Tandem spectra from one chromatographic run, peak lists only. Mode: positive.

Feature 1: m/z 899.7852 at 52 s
|m/z (Th)|abundance|
|-----|-----|
|83.0794|0.08|
|261.2542|0.06|
|573.6176|0.06|
|578.6494|0.07|
|599.6378|0.17|
|600.6425|0.50|
|601.6553|1.00|
|602.6578|0.68|
|603.6690|0.47|
|604.6718|0.10|
|611.6073|0.06|
|865.9288|0.09|
|882.9931|0.33|
|884.0048|0.11|

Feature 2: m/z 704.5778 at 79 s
|m/z (Th)|abundance|
|-----|-----|
|184.0725|1.00|
|185.0756|0.18|
|704.5743|0.22|

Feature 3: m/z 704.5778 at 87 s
|m/z (Th)|abundance|
|-----|-----|
|184.0727|1.00|
|185.0761|0.14|
|704.5779|0.23|

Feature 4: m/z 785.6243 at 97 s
|m/z (Th)|abundance|
|-----|-----|
|184.0727|1.00|
|185.0766|0.06|

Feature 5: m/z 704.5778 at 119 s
|m/z (Th)|abundance|
|-----|-----|
|184.0725|1.00|
|185.0766|0.15|
|704.5751|0.21|

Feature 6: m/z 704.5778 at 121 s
|m/z (Th)|abundance|
|-----|-----|
|184.0725|1.00|
|185.0765|0.18|
|704.5762|0.24|

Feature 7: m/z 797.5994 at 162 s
|m/z (Th)|abundance|
|-----|-----|
|184.0726|1.00|
|185.0767|0.15|
|797.5967|0.61|

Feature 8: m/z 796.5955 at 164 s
|m/z (Th)|abundance|
|-----|-----|
|184.0725|1.00|
|796.5932|0.74|

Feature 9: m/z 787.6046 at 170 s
|m/z (Th)|abundance|
|-----|-----|
|184.0731|0.82|
|185.0761|0.09|
|787.6050|1.00|

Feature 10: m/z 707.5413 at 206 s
|m/z (Th)|abundance|
|-----|-----|
|184.0725|1.00|
|185.0755|0.13|
|707.5413|0.70|

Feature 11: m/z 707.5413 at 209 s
|m/z (Th)|abundance|
|-----|-----|
|184.0728|1.00|
|185.0762|0.13|
|707.5414|0.65|

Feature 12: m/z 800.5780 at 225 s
|m/z (Th)|abundance|
|-----|-----|
|184.0724|0.74|
|782.5668|1.00|
|783.5725|0.22|
|800.5760|0.08|

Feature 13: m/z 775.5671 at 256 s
|m/z (Th)|abundance|
|-----|-----|
|184.0724|0.71|
|185.0768|0.08|
|757.5544|1.00|
|758.5590|0.15|
|775.5690|0.09|

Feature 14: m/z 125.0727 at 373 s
|m/z (Th)|abundance|
|-----|-----|
|42.0344|1.00|
|67.0297|0.06|
|84.0443|0.52|

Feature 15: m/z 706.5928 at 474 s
|m/z (Th)|abundance|
|-----|-----|
|184.0726|1.00|
|185.0750|0.14|
|706.5901|0.26|

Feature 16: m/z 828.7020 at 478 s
|m/z (Th)|abundance|
|-----|-----|
|184.0726|1.00|
|185.0771|0.12|
|828.7029|0.47|

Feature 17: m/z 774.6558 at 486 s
|m/z (Th)|abundance|
|-----|-----|
|184.0727|1.00|
|185.0769|0.13|
|774.6549|0.39|

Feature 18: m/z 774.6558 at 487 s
|m/z (Th)|abundance|
|-----|-----|
|184.0728|1.00|
|185.0768|0.11|
|774.6571|0.32|

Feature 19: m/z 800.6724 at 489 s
|m/z (Th)|abundance|
|-----|-----|
|184.0728|1.00|
|185.0759|0.08|
|800.6708|0.30|

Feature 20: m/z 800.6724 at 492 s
|m/z (Th)|abundance|
|-----|-----|
|184.0728|1.00|
|185.0754|0.08|
|800.6708|0.27|

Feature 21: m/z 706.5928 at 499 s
|m/z (Th)|abundance|
|-----|-----|
|184.0723|1.00|
|185.0748|0.24|
|706.5927|0.29|

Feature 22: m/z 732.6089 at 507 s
|m/z (Th)|abundance|
|-----|-----|
|184.0726|1.00|
|185.0755|0.17|
|732.6086|0.31|

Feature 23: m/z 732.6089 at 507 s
|m/z (Th)|abundance|
|-----|-----|
|184.0728|1.00|
|185.0759|0.14|
|732.6075|0.29|

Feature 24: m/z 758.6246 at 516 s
|m/z (Th)|abundance|
|-----|-----|
|184.0729|1.00|
|185.0759|0.05|
|758.6226|0.12|

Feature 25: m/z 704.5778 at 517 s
|m/z (Th)|abundance|
|-----|-----|
|184.0727|1.00|
|185.0757|0.14|
|704.5765|0.25|

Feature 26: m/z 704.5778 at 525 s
|m/z (Th)|abundance|
|-----|-----|
|184.0732|1.00|
|185.0757|0.17|
|704.5786|0.25|

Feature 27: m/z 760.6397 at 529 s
|m/z (Th)|abundance|
|-----|-----|
|184.0727|1.00|
|185.0758|0.14|
|760.6386|0.39|

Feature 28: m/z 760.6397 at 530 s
|m/z (Th)|abundance|
|-----|-----|
|184.0728|1.00|
|185.0770|0.15|
|760.6398|0.35|

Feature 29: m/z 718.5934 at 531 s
|m/z (Th)|abundance|
|-----|-----|
|184.0725|1.00|
|185.0757|0.17|
|718.5915|0.29|

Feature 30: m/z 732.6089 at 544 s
|m/z (Th)|abundance|
|-----|-----|
|184.0726|1.00|
|185.0761|0.16|
|732.6082|0.29|

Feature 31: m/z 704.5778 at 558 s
|m/z (Th)|abundance|
|-----|-----|
|184.0732|1.00|
|185.0761|0.16|
|704.5770|0.26|

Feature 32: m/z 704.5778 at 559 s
|m/z (Th)|abundance|
|-----|-----|
|184.0730|1.00|
|185.0759|0.18|
|704.5769|0.25|

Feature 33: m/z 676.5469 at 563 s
|m/z (Th)|abundance|
|-----|-----|
|184.0729|1.00|
|185.0764|0.17|
|676.5458|0.17|

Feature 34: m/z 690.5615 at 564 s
|m/z (Th)|abundance|
|-----|-----|
|184.0727|1.00|
|185.0758|0.19|
|690.5605|0.18|

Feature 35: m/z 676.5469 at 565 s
|m/z (Th)|abundance|
|-----|-----|
|184.0729|1.00|
|185.0761|0.16|
|676.5454|0.17|

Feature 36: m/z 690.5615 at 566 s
|m/z (Th)|abundance|
|-----|-----|
|184.0728|1.00|
|185.0759|0.17|
|690.5607|0.24|

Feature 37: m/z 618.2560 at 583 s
|m/z (Th)|abundance|
|-----|-----|
|86.0960|0.04|
|475.2209|0.22|
|534.2948|1.00|
|535.2984|0.17|

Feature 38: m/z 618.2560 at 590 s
|m/z (Th)|abundance|
|-----|-----|
|104.1068|0.04|
|162.9544|0.05|
|475.2208|0.24|
|534.2947|1.00|
|535.2987|0.18|

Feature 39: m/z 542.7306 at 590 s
|m/z (Th)|abundance|
|-----|-----|
|122.9243|0.53|
|206.8851|1.00|
|290.8466|0.41|

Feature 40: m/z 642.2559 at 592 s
|m/z (Th)|abundance|
|-----|-----|
|499.2211|0.22|
|558.2938|1.00|
|559.2944|0.19|

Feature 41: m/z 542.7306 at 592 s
|m/z (Th)|abundance|
|-----|-----|
|122.9243|0.38|
|206.8850|1.00|
|290.8462|0.38|

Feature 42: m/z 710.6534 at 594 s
|m/z (Th)|abundance|
|-----|-----|
|122.9236|0.06|
|206.8849|0.26|
|290.8465|1.00|
|374.8089|0.10|
|458.7670|0.17|

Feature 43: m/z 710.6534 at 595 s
|m/z (Th)|abundance|
|-----|-----|
|122.9246|0.05|
|206.8842|0.18|
|290.8460|1.00|
|374.8070|0.13|
|458.7690|0.22|

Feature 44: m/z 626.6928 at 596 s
|m/z (Th)|abundance|
|-----|-----|
|122.9246|0.16|
|206.8851|0.51|
|290.8464|1.00|
|374.8080|0.07|

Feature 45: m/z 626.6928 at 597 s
|m/z (Th)|abundance|
|-----|-----|
|122.9244|0.13|
|206.8856|0.47|
|290.8462|1.00|
|374.8069|0.07|

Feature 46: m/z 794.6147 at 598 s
|m/z (Th)|abundance|
|-----|-----|
|206.8854|0.16|
|290.8463|1.00|
|374.8060|0.19|
|458.7686|0.69|
|542.7287|0.25|

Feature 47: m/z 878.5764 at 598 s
|m/z (Th)|abundance|
|-----|-----|
|122.9230|0.07|
|206.8844|0.20|
|290.8460|0.86|
|374.8085|0.14|
|458.7685|0.93|
|542.7300|1.00|
|543.7351|0.04|
|626.6922|0.08|
|710.6529|0.07|

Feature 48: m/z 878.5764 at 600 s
|m/z (Th)|abundance|
|-----|-----|
|122.9249|0.12|
|206.8842|0.17|
|290.8456|1.00|
|374.8069|0.17|
|458.7673|0.94|
|542.7291|0.94|
|543.7318|0.04|
|626.6896|0.11|
|710.6506|0.06|
|878.5635|0.04|

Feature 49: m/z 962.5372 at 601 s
|m/z (Th)|abundance|
|-----|-----|
|122.9242|0.08|
|206.8848|0.21|
|290.8452|0.54|
|374.8062|0.08|
|458.7679|0.56|
|542.7281|1.00|
|543.7316|0.07|
|626.6913|0.19|
|710.6493|0.18|
|794.6086|0.13|
|878.5792|0.07|
|962.5331|0.08|

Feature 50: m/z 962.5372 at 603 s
|m/z (Th)|abundance|
|-----|-----|
|122.9239|0.06|
|206.8836|0.18|
|290.8466|0.43|
|374.8079|0.06|
|458.7677|0.51|
|459.7731|0.05|
|542.7300|1.00|
|543.7281|0.05|
|626.6919|0.19|
|710.6508|0.18|
|794.6094|0.07|
|962.5272|0.04|

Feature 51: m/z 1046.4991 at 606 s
|m/z (Th)|abundance|
|-----|-----|
|206.8833|0.08|
|290.8488|0.31|
|291.8457|0.04|
|458.7682|0.53|
|542.7290|1.00|
|543.7332|0.16|
|626.6880|0.27|
|710.6510|0.71|
|711.6548|0.08|
|792.6252|0.04|
|794.6176|0.49|
|878.5710|0.32|
|962.5320|0.12|
|964.5294|0.05|

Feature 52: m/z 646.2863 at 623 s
|m/z (Th)|abundance|
|-----|-----|
|104.1068|0.44|
|105.1108|0.04|
|503.2506|0.11|
|560.3096|0.04|
|562.3265|1.00|
|563.3292|0.13|

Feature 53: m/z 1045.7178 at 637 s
|m/z (Th)|abundance|
|-----|-----|
|104.1069|0.07|
|184.0729|0.06|
|506.3488|0.01|
|522.3553|0.10|
|523.3642|0.02|
|524.3676|0.10|
|525.3741|0.01|
|550.3170|0.01|
|558.3010|0.01|
|625.4598|0.01|
|626.4524|0.01|
|627.4693|0.01|
|1027.7006|0.01|
|1045.7161|1.00|

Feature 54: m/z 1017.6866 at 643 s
|m/z (Th)|abundance|
|-----|-----|
|86.0977|0.01|
|104.1071|0.05|
|184.0710|0.07|
|496.3381|0.10|
|497.3375|0.01|
|521.3388|0.01|
|522.3502|0.09|
|523.3538|0.01|
|600.4443|0.01|
|625.4492|0.01|
|1017.6842|1.00|

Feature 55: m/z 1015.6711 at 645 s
|m/z (Th)|abundance|
|-----|-----|
|104.1069|0.07|
|184.0726|0.03|
|200.8455|0.01|
|258.1116|0.01|
|478.3308|0.01|
|496.3394|0.13|
|497.3354|0.01|
|519.3329|0.01|
|520.3383|0.11|
|521.3505|0.01|
|599.4305|0.01|
|623.4440|0.01|
|1015.6729|1.00|

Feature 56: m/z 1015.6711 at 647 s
|m/z (Th)|abundance|
|-----|-----|
|104.1070|0.05|
|105.1076|0.01|
|184.0722|0.04|
|258.1083|0.01|
|478.3227|0.01|
|496.3381|0.15|
|497.3412|0.01|
|502.3270|0.01|
|520.3386|0.13|
|599.4333|0.01|
|623.4412|0.01|
|1015.6689|1.00|

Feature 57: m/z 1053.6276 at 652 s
|m/z (Th)|abundance|
|-----|-----|
|104.1064|0.09|
|475.2199|0.03|
|499.2114|0.02|
|534.2952|0.35|
|535.3022|0.03|
|558.2932|0.38|
|559.2989|0.04|
|1053.6273|1.00|

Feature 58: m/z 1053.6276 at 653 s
|m/z (Th)|abundance|
|-----|-----|
|104.1062|0.09|
|475.2124|0.01|
|499.2159|0.02|
|534.2943|0.30|
|535.2965|0.03|
|558.2941|0.32|
|559.3031|0.03|
|1053.6261|1.00|

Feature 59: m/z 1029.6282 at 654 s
|m/z (Th)|abundance|
|-----|-----|
|104.1067|0.11|
|475.2203|0.06|
|534.2941|0.76|
|535.2983|0.11|
|1029.6256|1.00|

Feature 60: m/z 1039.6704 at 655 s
|m/z (Th)|abundance|
|-----|-----|
|104.1063|0.04|
|184.0708|0.03|
|502.3336|0.01|
|520.3390|0.24|
|521.3417|0.02|
|623.4354|0.02|
|1039.6708|1.00|

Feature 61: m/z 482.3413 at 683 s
|m/z (Th)|abundance|
|-----|-----|
|86.0965|0.05|
|104.1071|1.00|
|184.0728|0.37|
|464.3153|0.04|

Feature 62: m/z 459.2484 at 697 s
|m/z (Th)|abundance|
|-----|-----|
|45.0452|1.00|
|119.0826|0.11|
|133.0638|0.06|
|177.1081|0.05|
|415.2120|0.06|

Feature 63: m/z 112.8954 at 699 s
|m/z (Th)|abundance|
|-----|-----|
|57.0319|0.10|
|69.0703|1.00|
|69.1004|0.05|
|95.0584|0.46|

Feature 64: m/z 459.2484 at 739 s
|m/z (Th)|abundance|
|-----|-----|
|45.0453|1.00|
|89.0607|0.13|
|119.0843|0.14|
|133.0846|0.07|
|143.1052|0.05|
|233.1445|0.04|

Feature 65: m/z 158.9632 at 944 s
|m/z (Th)|abundance|
|-----|-----|
|46.9862|0.25|
|90.9758|1.00|

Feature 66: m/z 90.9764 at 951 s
|m/z (Th)|abundance|
|-----|-----|
|62.9291|1.00|
|65.0384|0.42|

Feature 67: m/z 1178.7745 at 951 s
|m/z (Th)|abundance|
|-----|-----|
|226.9497|0.37|
|430.9134|0.19|
|498.9015|0.17|
|634.8730|0.17|
|702.8594|0.26|
|770.8497|0.65|
|838.8369|0.41|
|906.8221|0.83|
|940.8223|0.17|
|974.8090|0.53|
|1008.8071|0.26|
|1042.7985|1.00|
|1110.7830|0.47|
|1178.7700|0.18|

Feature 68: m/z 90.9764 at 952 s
|m/z (Th)|abundance|
|-----|-----|
|46.9876|1.00|
|62.9276|0.47|
|65.0394|0.99|

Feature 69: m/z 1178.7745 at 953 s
|m/z (Th)|abundance|
|-----|-----|
|226.9503|0.40|
|430.9099|0.20|
|566.8819|0.15|
|634.8732|0.25|
|702.8623|0.37|
|770.8514|0.36|
|838.8395|0.33|
|906.8242|1.00|
|974.8113|0.55|
|1008.8065|0.27|
|1042.7993|0.71|
|1076.8000|0.18|
|1110.7902|0.41|
|1178.7699|0.17|

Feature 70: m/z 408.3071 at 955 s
|m/z (Th)|abundance|
|-----|-----|
|81.0187|0.90|
|94.0258|0.28|
|108.0403|0.31|
|123.0583|0.12|
|136.0702|0.12|
|150.0876|0.24|
|164.1065|0.28|
|192.1344|0.24|
|206.1515|0.22|
|221.1737|0.59|
|248.1615|0.15|
|250.1772|1.00|
|270.0746|0.16|
|408.3061|0.37|

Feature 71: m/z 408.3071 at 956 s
|m/z (Th)|abundance|
|-----|-----|
|81.0188|1.00|
|94.0263|0.14|
|122.0556|0.07|
|136.0709|0.08|
|137.0776|0.08|
|150.0885|0.09|
|164.1033|0.11|
|178.1187|0.22|
|192.1323|0.09|
|221.1752|0.13|
|250.1771|0.62|
|266.1702|0.09|
|306.2043|0.09|
|408.3032|0.12|

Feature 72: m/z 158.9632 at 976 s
|m/z (Th)|abundance|
|-----|-----|
|44.0495|0.20|
|55.0534|0.15|
|90.9766|1.00|
|91.0135|0.05|

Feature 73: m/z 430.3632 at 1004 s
|m/z (Th)|abundance|
|-----|-----|
|45.0453|1.00|
|90.9780|0.11|
|158.9625|0.19|
|185.1497|0.11|
|223.1692|0.06|
|226.9519|0.05|

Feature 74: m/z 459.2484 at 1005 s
|m/z (Th)|abundance|
|-----|-----|
|45.0455|1.00|
|46.0414|0.09|
|74.0934|0.08|
|89.0592|0.13|
|103.0387|0.04|
|119.0830|0.08|
|135.0784|0.07|
|136.0836|0.11|
|198.1369|0.10|

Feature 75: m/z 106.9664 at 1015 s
|m/z (Th)|abundance|
|-----|-----|
|45.3448|0.45|
|65.0368|1.00|
|91.4580|0.27|

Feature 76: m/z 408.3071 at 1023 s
|m/z (Th)|abundance|
|-----|-----|
|80.0464|0.20|
|81.0184|1.00|
|94.0273|0.20|
|133.0843|0.67|
|136.0730|0.45|
|150.0878|0.47|
|165.0865|0.25|
|178.1187|0.71|
|209.1012|0.21|
|233.2234|0.20|
|243.1029|0.24|
|250.1763|0.53|
|348.2464|0.20|
|408.3022|0.48|

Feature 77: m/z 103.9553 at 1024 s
|m/z (Th)|abundance|
|-----|-----|
|58.0629|0.35|
|60.0811|0.22|
|72.0811|1.00|
|77.0115|0.17|

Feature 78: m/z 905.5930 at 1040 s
|m/z (Th)|abundance|
|-----|-----|
|627.5319|0.17|
|628.5374|1.00|
|629.5432|0.15|

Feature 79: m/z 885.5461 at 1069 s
|m/z (Th)|abundance|
|-----|-----|
|283.0147|0.24|
|284.0147|0.04|
|294.6816|0.03|
|423.0836|0.02|
|603.5322|0.05|
|607.5406|0.01|
|625.5284|0.03|
|626.5335|0.01|
|642.9199|0.01|
|883.5092|0.01|
|885.5436|1.00|

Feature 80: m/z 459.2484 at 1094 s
|m/z (Th)|abundance|
|-----|-----|
|45.0453|1.00|
|119.0852|0.26|
|134.0873|0.09|
|219.0936|0.05|
|228.1414|0.04|

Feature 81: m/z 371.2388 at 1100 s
|m/z (Th)|abundance|
|-----|-----|
|45.0341|0.12|
|45.0436|0.12|
|89.0583|0.18|
|113.0594|0.05|
|133.0852|0.04|
|175.1449|0.06|
|181.0818|0.03|
|189.0637|0.04|
|223.0912|0.04|
|226.2214|0.03|
|261.1165|0.05|
|268.2574|0.05|
|326.2111|0.04|
|371.2395|1.00|

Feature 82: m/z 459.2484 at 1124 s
|m/z (Th)|abundance|
|-----|-----|
|45.0452|1.00|
|46.0492|0.07|
|90.0622|0.11|
|119.0858|0.15|
|135.0795|0.15|
|213.1083|0.05|
|352.1749|0.04|
|459.2469|0.14|

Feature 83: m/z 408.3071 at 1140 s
|m/z (Th)|abundance|
|-----|-----|
|45.0447|0.38|
|81.0188|1.00|
|89.0589|0.68|
|94.0253|0.49|
|164.1019|0.18|
|165.1111|0.18|
|195.1199|0.65|
|221.1712|0.31|
|250.1770|0.21|
|266.1684|0.24|
|286.2097|0.16|
|294.2054|0.20|
|348.1393|0.24|
|408.3055|0.39|

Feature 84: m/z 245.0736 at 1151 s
|m/z (Th)|abundance|
|-----|-----|
|88.0353|0.07|
|143.0312|0.07|
|187.0915|0.12|
|245.0739|1.00|

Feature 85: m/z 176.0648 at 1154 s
|m/z (Th)|abundance|
|-----|-----|
|77.0391|0.70|
|99.0440|1.00|
|120.0698|0.61|

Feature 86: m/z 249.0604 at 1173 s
|m/z (Th)|abundance|
|-----|-----|
|43.0541|0.23|
|85.0268|0.04|
|86.0335|0.03|
|117.9855|0.10|
|118.9952|0.14|
|144.0976|0.06|
|179.1269|0.09|
|190.0810|0.10|
|249.0600|1.00|

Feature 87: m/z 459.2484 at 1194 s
|m/z (Th)|abundance|
|-----|-----|
|45.0452|1.00|
|80.0237|0.05|
|119.0857|0.19|
|459.2553|0.05|

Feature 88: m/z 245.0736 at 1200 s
|m/z (Th)|abundance|
|-----|-----|
|83.0187|0.09|
|84.0887|0.56|
|87.0590|0.35|
|111.0823|0.33|
|155.0878|0.36|
|184.0418|0.17|
|227.1450|0.35|
|245.0714|1.00|

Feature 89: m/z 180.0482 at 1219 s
|m/z (Th)|abundance|
|-----|-----|
|60.0798|1.00|
|79.0553|0.35|
|124.0744|0.16|

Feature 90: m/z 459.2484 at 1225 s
|m/z (Th)|abundance|
|-----|-----|
|45.0455|1.00|
|83.0476|0.05|
|89.0595|0.05|
|95.0458|0.08|
|107.0833|0.10|
|117.0565|0.08|
|119.0844|0.13|
|120.0894|0.07|
|137.0568|0.10|
|213.1075|0.04|
|235.0481|0.04|
|347.1736|0.07|
|387.1101|0.04|

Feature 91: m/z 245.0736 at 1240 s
|m/z (Th)|abundance|
|-----|-----|
|71.0829|0.09|
|100.0743|0.25|
|143.0315|0.18|
|205.1856|0.15|
|245.0741|1.00|

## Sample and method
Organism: Homo sapiens
Instrument: 6545 Q-TOF LC/MS
This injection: dose: 2 uL injection
Dataset: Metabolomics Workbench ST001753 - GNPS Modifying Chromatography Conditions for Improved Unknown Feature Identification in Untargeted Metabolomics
